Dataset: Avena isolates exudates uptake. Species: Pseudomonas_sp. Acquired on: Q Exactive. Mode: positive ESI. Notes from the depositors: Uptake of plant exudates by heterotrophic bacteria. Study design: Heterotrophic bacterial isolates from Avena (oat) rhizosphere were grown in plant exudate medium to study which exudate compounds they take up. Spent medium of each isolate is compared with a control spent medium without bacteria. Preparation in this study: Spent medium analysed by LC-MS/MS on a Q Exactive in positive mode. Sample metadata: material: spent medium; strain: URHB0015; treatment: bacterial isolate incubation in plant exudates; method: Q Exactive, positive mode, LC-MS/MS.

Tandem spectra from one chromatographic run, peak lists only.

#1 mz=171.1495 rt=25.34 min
72.046 24
83.087 6
89.072 46
90.075 1
171.150 100

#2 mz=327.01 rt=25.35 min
88.077 2
98.985 100
174.993 54
251.001 14

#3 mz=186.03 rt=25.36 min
83.087 10
88.022 72
101.061 2
118.943 2
128.955 4
130.939 4
139.019 3
146.106 3
163.019 93
181.029 100

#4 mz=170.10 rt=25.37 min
70.084 2
72.046 27
83.087 4
89.072 67
92.050 2
93.058 2
105.883 2
111.092 2
114.962 3
143.076 1
170.097 100

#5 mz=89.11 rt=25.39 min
68.051 3
70.066 100
71.070 10
72.045 67
72.082 96

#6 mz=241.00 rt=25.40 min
213.993 100
223.978 52
232.004 63

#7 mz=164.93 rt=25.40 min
62.983 17
92.987 3
107.849 3
119.020 21
129.882 3
137.030 5
142.036 70
143.037 4
151.871 3
160.047 6
164.931 100

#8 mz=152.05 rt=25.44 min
58.066 12
59.074 19
88.107 2
89.061 1
152.048 100

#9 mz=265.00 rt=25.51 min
196.967 2
223.978 42
241.989 100
256.004 30

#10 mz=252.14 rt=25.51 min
59.050 4
69.035 4
72.947 3
98.985 100
104.108 46
132.102 5
174.791 3
174.993 7
176.990 4
212.878 3
223.978 29
241.988 68
242.991 4

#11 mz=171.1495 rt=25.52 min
55.055 1
72.046 23
83.087 5
89.072 54
171.150 100

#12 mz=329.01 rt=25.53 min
98.985 100
174.993 31
176.990 17
223.198 2
251.001 4
252.187 2
252.998 8
280.725 2

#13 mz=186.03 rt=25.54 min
83.087 10
88.023 86
101.053 3
128.954 4
130.939 10
131.828 2
139.019 3
163.019 100
181.030 89

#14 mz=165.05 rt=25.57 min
62.983 5
118.158 4
119.020 32
137.030 8
142.036 100
143.037 5
160.046 8

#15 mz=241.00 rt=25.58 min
64.000 3
113.124 3
162.842 3
176.924 3
201.891 3
213.993 100
220.846 3
223.956 5
223.978 65
232.004 77

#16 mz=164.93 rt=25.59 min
62.983 8
67.940 3
101.010 4
114.109 4
119.020 28
137.030 6
142.036 68
160.046 15
164.931 100

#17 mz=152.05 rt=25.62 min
55.086 1
58.066 15
58.918 1
59.074 18
59.904 1
64.079 1
88.107 1
124.080 1
152.048 100

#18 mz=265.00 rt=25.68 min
196.967 2
223.978 44
237.994 2
241.989 100
256.004 33

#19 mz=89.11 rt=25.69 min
70.066 93
71.070 14
72.045 73
72.082 100

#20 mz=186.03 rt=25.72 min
53.982 2
57.071 2
80.881 2
83.087 14
88.023 91
128.954 4
130.939 10
139.019 3
163.019 100
181.030 94
182.034 3

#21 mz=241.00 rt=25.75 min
101.040 3
196.967 4
202.006 3
213.993 100
223.978 66
232.004 78

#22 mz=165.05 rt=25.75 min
62.983 28
66.021 4
119.020 28
124.025 10
137.030 5
142.035 100
160.046 11

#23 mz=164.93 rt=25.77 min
58.968 2
62.983 13
119.020 24
124.026 6
137.030 4
142.036 74
143.038 3
160.046 11
164.931 100

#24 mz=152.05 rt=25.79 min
58.066 14
59.074 17
88.107 1
114.080 1
134.112 2
152.048 100

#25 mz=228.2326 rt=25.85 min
83.086 3
88.076 2
128.954 11
228.233 100

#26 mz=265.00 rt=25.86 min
196.967 2
223.978 44
241.988 100
256.004 31

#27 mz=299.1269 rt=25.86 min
56.054 3
101.125 3
112.971 3
130.939 47
153.014 8
169.087 4
187.002 100
243.065 15

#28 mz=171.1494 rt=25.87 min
72.045 25
83.087 6
89.072 52
114.962 1
171.150 100

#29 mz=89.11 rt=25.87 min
70.066 98
71.070 12
72.045 78
72.082 100
73.049 3
73.085 3

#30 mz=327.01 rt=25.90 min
88.077 4
98.985 100
125.985 2
128.954 3
174.993 53
251.001 16
269.218 2
284.786 3

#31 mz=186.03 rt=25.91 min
83.087 9
88.023 75
104.918 3
128.954 3
130.939 4
141.090 2
143.886 2
163.019 100
166.210 3
181.029 92
186.034 3

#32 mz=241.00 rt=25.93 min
119.109 3
141.828 3
196.967 4
212.903 3
213.993 100
223.978 52
232.004 67

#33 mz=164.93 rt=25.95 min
62.983 8
101.009 6
119.020 21
124.024 5
137.030 5
142.036 72
143.036 6
160.046 12
164.931 100

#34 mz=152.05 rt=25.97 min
58.066 13
58.960 1
59.074 16
60.969 1
93.070 1
134.061 1
152.048 100

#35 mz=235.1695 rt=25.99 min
57.071 3
128.954 25
144.994 3
179.107 8
235.170 100

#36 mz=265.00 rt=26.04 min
223.978 41
241.988 100
256.004 29

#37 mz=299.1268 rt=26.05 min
56.965 4
57.071 5
80.928 4
88.889 3
130.939 42
187.002 100
243.065 16
274.196 4

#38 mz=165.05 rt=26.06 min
62.983 23
97.016 4
119.020 31
124.025 6
142.036 100
143.036 8
160.046 27
165.053 4

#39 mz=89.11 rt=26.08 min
70.066 95
71.070 12
72.045 79
72.082 100

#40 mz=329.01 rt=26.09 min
88.077 3
98.985 100
100.123 2
174.993 39
176.990 15
251.001 5
252.998 7
